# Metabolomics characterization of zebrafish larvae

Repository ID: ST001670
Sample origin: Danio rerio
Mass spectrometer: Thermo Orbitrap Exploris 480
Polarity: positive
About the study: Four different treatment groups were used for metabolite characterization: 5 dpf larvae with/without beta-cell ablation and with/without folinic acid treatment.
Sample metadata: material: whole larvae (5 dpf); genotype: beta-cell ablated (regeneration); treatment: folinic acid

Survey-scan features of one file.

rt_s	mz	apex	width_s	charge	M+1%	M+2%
150	384.296	8.3e5	6	1	19	-
150	185.020	1.4e6	5	1	7	8
150	169.043	1.4e6	6	1	9	-
151	216.196	2.0e6	5	1	14	-
151	367.011	1.9e6	11	1	18	52
152	364.187	2.9e6	5	1	21	-
152	172.133	2.8e6	6	1	11	-
152	810.524	7.9e5	13	1	41	-
153	303.010	4.3e6	5	1	11	9
153	623.504	3.1e6	6	1	45	-
153	320.037	2.2e6	5	1	11	8
153	81.045	2.0e6	6	-	-	-
153	223.054	1.6e6	5	1	10	4
153	269.086	8.6e5	6	-	-	-
153	358.089	8.3e5	5	1	14	9
154	874.544	2.4e6	6	1	47	-
154	309.227	1.7e6	5	1	18	-
154	597.488	1.4e6	5	1	39	-
154	256.264	1.4e6	6	1	17	-
155	760.585	2.1e6	5	1	46	-
155	257.222	1.5e6	5	1	14	-
156	283.283	5.2e6	9	1	9	-
156	554.176	1.3e6	10	1	50	33
156	371.101	1.1e6	11	-	-	-
156	876.558	8.2e5	9	1	42	-
156	734.570	1.5e6	7	-	-	-
156	251.185	1.2e6	6	1	15	-
156	583.255	1.0e6	5	1	41	-
158	448.111	3.5e6	5	1	22	9
158	566.336	7.7e5	5	1	30	-
159	563.171	1.3e6	5	1	29	6
160	173.069	2.1e6	5	-	-	-
160	128.045	1.3e6	5	-	-	-
161	172.072	2.2e8	5	1	6	1
161	282.279	2.6e7	9	-	-	-
161	228.196	5.0e6	5	1	14	-
161	625.519	3.5e6	9	1	45	-
161	563.551	2.7e6	9	1	44	9
161	885.549	1.7e6	9	1	53	-
161	181.026	3.1e6	5	1	7	-
161	244.191	2.6e6	5	1	14	-
161	226.180	2.5e6	5	1	15	-
161	198.053	1.9e6	5	1	6	-
162	81.045	1.9e6	14	-	-	-
163	331.205	1.8e7	8	1	17	4
164	836.544	9.3e6	12	-	-	-
166	214.180	9.1e5	5	1	14	-
167	212.165	1.2e6	4	1	12	-
167	862.520	1.2e6	5	1	50	20
167	788.617	1.1e7	22	1	48	13
167	837.547	4.6e6	14	1	34	-
167	762.600	1.3e6	23	1	43	12
167	814.632	9.5e5	22	1	51	-
168	287.070	7.3e6	3	1	11	5
168	188.067	4.9e6	4	-	-	-
168	304.096	3.2e6	3	1	14	4
168	162.055	1.8e6	3	1	8	-
169	579.166	1.8e6	4	1	25	-
169	536.253	8.6e5	4	1	23	-
170	284.122	6.9e7	3	1	17	4
170	461.162	1.7e7	3	-	-	-
170	462.169	1.7e7	3	1	20	3
170	416.228	7.9e6	3	1	22	5
170	317.189	5.4e6	5	1	16	4
170	240.106	2.9e6	5	-	-	-
170	813.685	2.9e6	3	1	50	23
170	460.154	2.3e6	3	-	-	-
170	787.669	2.3e6	4	1	46	17
170	300.116	1.5e6	3	1	16	-
170	314.132	1.3e6	3	1	22	17
170	257.092	9.7e5	3	1	13	-
170	198.149	7.7e5	3	-	-	-
171	280.075	7.6e6	5	1	12	4
172	472.342	8.8e6	3	1	31	-
172	487.353	2.3e6	3	1	29	-
172	257.074	1.6e6	4	1	15	-
172	703.575	1.5e6	4	1	41	29
172	627.535	9.4e5	18	-	-	-
172	433.167	9.3e5	3	-	-	-
173	270.106	5.6e6	5	1	16	5
173	400.342	5.4e6	4	1	23	4
173	180.081	4.5e6	4	1	5	4
173	554.288	4.2e6	4	1	31	13
173	446.327	2.9e6	3	1	22	-
173	424.342	2.7e6	3	1	29	-
173	303.174	2.6e6	4	1	15	6
173	426.358	2.5e6	4	1	30	-
173	190.097	2.0e6	3	1	8	-
173	441.369	1.6e6	3	1	25	-
173	415.353	1.5e6	4	1	25	-
173	439.353	1.4e6	3	-	-	-
173	461.337	1.3e6	4	1	30	-
173	377.059	1.2e6	3	-	-	-
173	360.032	1.2e6	4	1	13	-
173	450.358	1.0e6	3	1	29	-
173	398.327	9.3e5	4	1	27	-
173	568.340	1.1e8	4	1	33	8
173	542.324	1.7e7	4	1	31	-
173	520.340	1.2e7	4	1	28	-
173	496.340	9.6e6	4	1	27	4
173	526.293	8.0e6	4	1	29	6
173	522.356	4.4e6	4	1	28	6
173	494.324	2.7e6	4	1	28	-
173	544.340	2.2e6	4	1	28	-
173	81.045	1.9e6	41	-	-	-
173	468.309	1.5e6	4	1	27	-
173	386.255	1.5e6	3	1	22	-
173	226.098	1.4e6	4	1	14	-
173	500.277	1.4e6	4	1	32	-
173	518.324	1.3e6	4	1	28	-
173	343.296	1.2e6	4	1	20	-
173	448.153	1.1e6	4	1	27	-
173	601.278	1.0e6	4	1	28	-
173	619.288	9.6e5	4	1	36	-
173	570.284	9.3e5	4	1	38	15
174	345.087	4.3e6	5	1	19	4
174	220.083	2.3e6	5	1	10	-
174	289.158	2.3e6	5	1	14	6
174	333.086	1.3e6	4	1	10	-
174	447.146	1.1e6	4	-	-	-
174	498.283	1.1e6	5	1	21	-
174	332.331	1.0e6	3	1	23	-
175	463.128	1.7e6	5	1	27	-
175	328.139	4.1e6	5	1	17	-
175	166.086	3.2e6	5	1	11	-
176	180.066	1.8e6	12	-	-	-
177	345.221	1.3e6	4	1	18	4
180	124.087	1.4e6	3	-	-	-
182	295.093	4.2e6	18	1	15	2
183	275.143	1.8e6	24	1	13	5
185	279.170	9.4e5	6	1	16	-
190	298.097	9.4e5	42	1	11	-
191	375.347	1.3e6	18	1	25	5
191	628.195	9.1e5	16	1	56	40
193	300.202	8.2e5	35	-	-	-
194	392.374	1.3e6	16	-	-	-
197	256.176	1.5e6	30	1	12	-
197	239.149	2.9e6	31	-	-	-
197	212.149	9.3e5	26	-	-	-
201	195.123	7.8e6	26	-	-	-
201	428.374	2.6e6	12	1	30	5
201	281.113	1.1e6	31	1	16	-
204	124.087	2.2e6	3	-	-	-
204	85.076	1.2e6	3	-	-	-
208	151.096	2.0e6	15	-	-	-
209	450.416	9.8e5	16	1	26	5
210	168.123	9.2e5	20	1	8	4
211	570.354	1.6e6	17	1	29	-
216	568.340	1.2e7	18	1	33	-
217	338.342	4.4e6	14	1	25	3
219	81.045	2.2e6	47	-	-	-
219	826.538	2.5e6	17	1	54	-
223	522.356	2.2e7	11	1	30	-
223	550.387	4.2e6	10	1	32	-
223	438.298	1.7e6	10	1	25	-
223	542.324	1.3e6	19	1	34	-
225	524.371	2.3e7	8	1	28	5
225	520.340	5.2e6	15	1	29	-
225	220.083	1.7e6	31	-	-	-
225	526.293	1.4e6	17	1	31	-
225	510.356	3.6e6	9	1	27	6
228	496.340	7.7e7	10	1	27	5
228	578.418	1.2e6	11	-	-	-
230	494.325	1.3e6	16	1	25	-
230	552.403	1.0e6	11	-	-	-
231	713.067	2.5e6	16	1	9	-
231	709.073	1.0e6	16	1	9	-
231	711.070	2.0e6	16	1	9	-
233	715.064	1.9e6	16	1	8	60
233	508.340	1.2e6	10	1	27	-
233	480.309	1.5e6	10	1	24	-
235	482.358	1.7e6	9	1	25	4
236	482.324	1.2e7	8	1	27	4
236	811.510	1.1e6	24	-	-	-
238	295.093	3.2e6	6	1	14	-
238	254.102	2.3e6	7	1	14	-
238	468.309	1.2e6	10	1	27	4
238	345.087	7.7e5	7	1	21	-
239	224.092	8.7e5	6	1	12	-
240	222.099	2.3e7	31	1	10	-
240	852.554	1.3e7	24	1	54	-
240	454.293	4.7e6	8	1	24	4
240	342.118	2.6e6	35	1	18	-
240	810.507	2.1e6	23	-	-	-
240	169.043	8.1e5	18	1	9	-
242	275.142	9.4e5	15	1	12	-
243	168.065	8.4e5	16	-	-	-
244	854.567	2.8e6	69	-	-	-
244	294.083	1.7e6	32	-	-	-
244	280.104	1.7e6	22	-	-	-
251	195.100	2.2e6	23	1	4	-
251	828.554	2.2e6	25	1	56	-
256	124.087	1.0e6	3	-	-	-
257	111.055	9.3e5	22	-	-	-
259	836.522	6.0e6	26	1	55	-
261	111.055	9.6e5	4	-	-	-
263	124.087	1.2e6	4	-	-	-
264	81.045	2.0e6	7	-	-	-
265	878.569	1.8e7	26	1	55	20
267	313.126	8.6e5	29	-	-	-
268	296.099	4.5e7	30	1	12	1
268	278.088	2.4e7	30	1	12	1
268	591.191	1.7e6	22	1	32	5
268	208.083	1.2e6	30	-	-	-
269	236.078	6.6e7	28	1	9	-
269	778.538	2.7e6	42	-	-	-
269	855.573	1.6e6	49	-	-	-
269	838.534	1.2e6	55	-	-	-
270	237.075	8.4e5	28	-	-	-
272	85.076	1.3e6	4	-	-	-
272	124.087	9.3e5	3	-	-	-
272	295.093	4.6e6	20	-	-	-
272	318.081	2.9e6	35	-	-	-
272	223.054	1.9e6	86	1	13	6
272	194.067	1.9e6	30	-	-	-
272	218.067	1.5e6	24	-	-	-
276	192.159	2.9e6	12	1	11	-
276	779.541	1.3e6	42	-	-	-
278	81.045	2.1e6	9	-	-	-
280	805.557	5.2e6	39	-	-	-
282	804.554	1.0e7	40	-	-	-
284	124.087	3.1e6	3	-	-	-
284	85.076	1.5e6	3	-	-	-
287	881.587	1.7e6	37	-	-	-
289	154.053	1.2e6	20	-	-	-
295	776.559	8.5e5	34	1	51	-
295	282.120	6.2e6	28	-	-	-
295	721.586	2.3e6	24	1	43	11
295	754.538	1.2e6	38	1	53	-
297	85.076	1.6e6	5	-	-	-
297	280.104	8.0e5	29	-	-	-
299	830.569	1.7e7	35	1	52	-
301	81.045	2.1e6	22	-	-	-
301	245.186	2.0e6	20	1	14	-
305	111.055	1.2e6	3	-	-	-
307	788.522	1.5e6	31	1	50	-
308	146.064	2.7e6	14	-	-	-
308	111.055	1.1e6	47	-	-	-
310	136.062	1.1e6	20	-	-	-
314	81.045	2.1e6	3	-	-	-
317	137.046	3.8e7	21	1	5	-
317	146.051	1.5e7	22	-	-	-
317	792.553	2.7e6	38	1	45	-
317	145.047	1.7e6	22	-	-	-
317	273.084	1.7e6	16	1	10	-
317	820.585	1.5e6	38	1	48	-
317	159.028	1.3e6	18	-	-	-
317	730.538	1.2e6	44	1	46	-
320	318.081	1.2e6	18	-	-	-
320	81.045	2.3e6	7	1	5	-
322	236.078	3.9e7	28	1	9	-
322	296.099	5.3e6	24	1	12	1
322	194.067	2.4e6	24	-	-	-
322	192.159	9.8e5	11	-	-	-
325	856.584	1.0e6	60	-	-	-
326	81.045	2.3e6	5	-	-	-
329	703.575	1.0e7	34	1	43	-
329	220.083	2.7e6	25	1	10	-
330	260.075	3.3e6	28	-	-	-
330	238.106	1.1e6	22	-	-	-
331	124.087	1.1e6	3	-	-	-
333	240.099	8.8e5	25	-	-	-
335	192.088	2.0e6	24	1	10	-
335	238.093	1.3e8	25	1	10	-
335	780.554	4.0e7	37	1	49	-
335	239.090	1.6e6	26	-	-	-
335	86.729	1.5e6	34	-	-	-
335	475.180	1.4e6	20	1	23	4
335	165.065	9.4e5	24	-	-	-
335	819.572	8.2e5	44	-	-	-
336	114.066	8.5e5	12	-	-	-
338	81.045	2.1e6	5	-	-	-
338	238.109	9.7e5	24	-	-	-
341	782.565	8.0e6	44	-	-	-
341	756.554	3.7e6	41	1	45	-
341	738.507	7.8e5	41	1	53	-
342	81.045	2.3e6	2	-	-	-
343	278.088	1.1e6	3	-	-	-
343	818.569	1.5e6	42	-	-	-
343	166.072	1.4e6	29	-	-	-
345	164.057	1.4e7	28	1	7	-
345	175.062	1.6e6	28	-	-	-
346	81.045	2.4e6	6	1	6	-
349	783.571	2.9e6	43	-	-	-
350	89.620	1.6e6	30	-	-	-
350	790.575	1.2e6	56	-	-	-
351	188.067	2.7e6	16	-	-	-
351	784.578	9.0e5	43	1	29	-
354	81.045	2.4e6	12	-	-	-
355	806.569	4.2e7	47	1	52	16
355	832.584	5.1e6	76	1	54	17
355	741.591	3.2e6	14	1	48	13
355	764.522	2.8e6	40	1	48	-
355	758.569	2.3e6	33	1	47	16
355	705.587	1.8e6	41	1	46	-
355	89.620	1.6e6	13	-	-	-
355	732.554	1.3e6	37	1	44	-
355	89.731	8.5e5	19	-	-	-
357	111.055	8.4e5	13	-	-	-
358	89.731	7.9e5	5	-	-	-
362	89.731	8.0e5	12	-	-	-
366	89.620	1.4e6	14	-	-	-
366	706.539	8.0e5	31	1	42	-
369	224.114	1.2e6	14	-	-	-
371	214.065	1.0e7	5	1	9	5
371	504.171	3.2e6	4	1	25	7
372	220.118	4.6e7	3	1	10	1
372	230.145	1.3e7	3	-	-	-
372	229.142	2.2e6	3	-	-	-
372	242.100	2.1e6	4	1	12	-
372	231.170	1.6e6	11	1	17	-
372	202.107	1.4e6	3	1	11	-
373	314.181	5.3e6	4	1	12	2
373	297.154	1.7e6	4	1	16	-
373	319.136	1.6e6	4	1	11	-
373	358.207	1.0e6	4	1	18	-
373	231.084	9.6e5	3	1	12	-
373	200.049	5.6e6	4	1	8	5
373	270.155	1.7e6	4	1	12	-
373	345.079	1.6e6	4	-	-	-
373	253.128	1.4e6	4	1	12	11
373	209.102	1.3e6	3	1	11	-
374	348.104	5.2e7	4	1	13	2
374	371.193	1.3e6	4	1	17	-
374	134.027	9.6e5	10	-	-	-
375	288.101	4.6e7	4	1	11	4
375	357.177	8.3e6	4	1	17	2
375	217.118	1.1e6	4	1	14	-
375	139.050	8.2e5	4	-	-	-
376	268.129	3.5e6	4	1	13	-
376	169.075	1.7e6	4	-	-	-
376	407.119	1.6e6	14	1	19	4
377	402.130	1.2e7	4	1	21	4
377	85.076	1.3e6	5	-	-	-
377	249.127	8.8e5	3	1	13	-
377	281.150	8.2e5	3	1	14	-
377	224.082	1.0e6	3	1	13	-
378	327.337	1.1e6	4	1	24	-
379	217.155	1.4e6	4	1	10	-
379	212.118	4.9e7	3	1	14	1
380	274.176	1.6e6	3	1	13	-
381	204.044	6.5e6	5	1	6	5
381	130.159	1.4e6	3	1	9	-
382	208.108	7.0e6	8	1	11	1
382	254.088	3.0e6	10	1	10	1
383	246.206	8.9e5	20	1	18	-
383	228.113	6.0e7	3	1	14	1
383	298.166	2.3e6	3	1	16	-
383	226.098	2.0e6	3	1	12	23
383	262.119	1.5e6	4	1	13	-
385	155.154	4.1e7	3	1	10	-
386	230.129	1.9e6	3	1	12	-
386	233.150	1.1e6	9	1	12	-
386	203.139	2.2e6	5	1	9	-
387	259.086	8.1e5	7	1	13	5
388	246.170	8.3e6	8	1	13	1
388	266.139	3.2e6	7	1	15	2
388	291.070	1.7e6	6	1	10	-
388	296.087	8.7e5	7	1	6	-
388	252.073	7.9e5	6	1	10	-
389	137.046	2.1e6	7	1	6	-
389	283.101	2.0e6	4	1	5	5
389	269.088	2.0e6	7	1	11	-
389	274.105	1.1e6	8	1	8	-
389	200.049	9.3e5	10	1	8	5
390	284.122	3.1e7	6	1	17	4
390	301.112	7.8e6	5	1	16	1
390	299.096	1.1e6	5	1	16	-
390	146.051	1.0e6	8	-	-	-
390	211.069	8.2e5	7	-	-	-
390	348.104	7.9e5	5	1	13	-
393	152.057	3.9e7	7	1	6	-
393	174.039	5.1e6	7	1	6	-
393	288.101	2.4e6	4	1	12	5
393	303.106	1.8e6	5	1	9	-
393	627.187	1.8e6	5	1	24	5
393	325.088	1.4e6	6	1	12	-
393	190.013	1.2e6	8	1	6	-
394	118.086	8.8e5	21	-	-	-
395	389.128	1.3e7	7	1	21	4
395	270.106	4.8e6	7	1	16	4
396	504.171	1.5e6	5	1	25	6
396	180.052	1.5e6	13	-	-	-
397	212.103	2.9e6	12	1	10	-
399	120.081	1.1e6	2	-	-	-
400	205.097	2.7e7	7	1	12	1
400	188.071	1.6e7	7	1	12	1
400	138.055	8.8e6	6	1	7	1
400	159.092	4.5e6	7	1	11	-
400	442.183	9.5e5	5	1	25	-
401	81.045	1.4e6	13	-	-	-
401	196.108	9.9e5	7	1	12	-
402	238.093	2.5e7	7	1	9	1
403	260.075	1.0e7	7	1	9	1
403	276.049	2.2e6	7	1	9	7
403	166.086	9.1e7	7	1	10	-
403	120.081	6.3e6	5	1	7	-
403	232.154	4.9e6	5	1	11	-
404	182.067	1.9e6	5	1	6	-
405	303.112	5.3e6	5	1	11	4
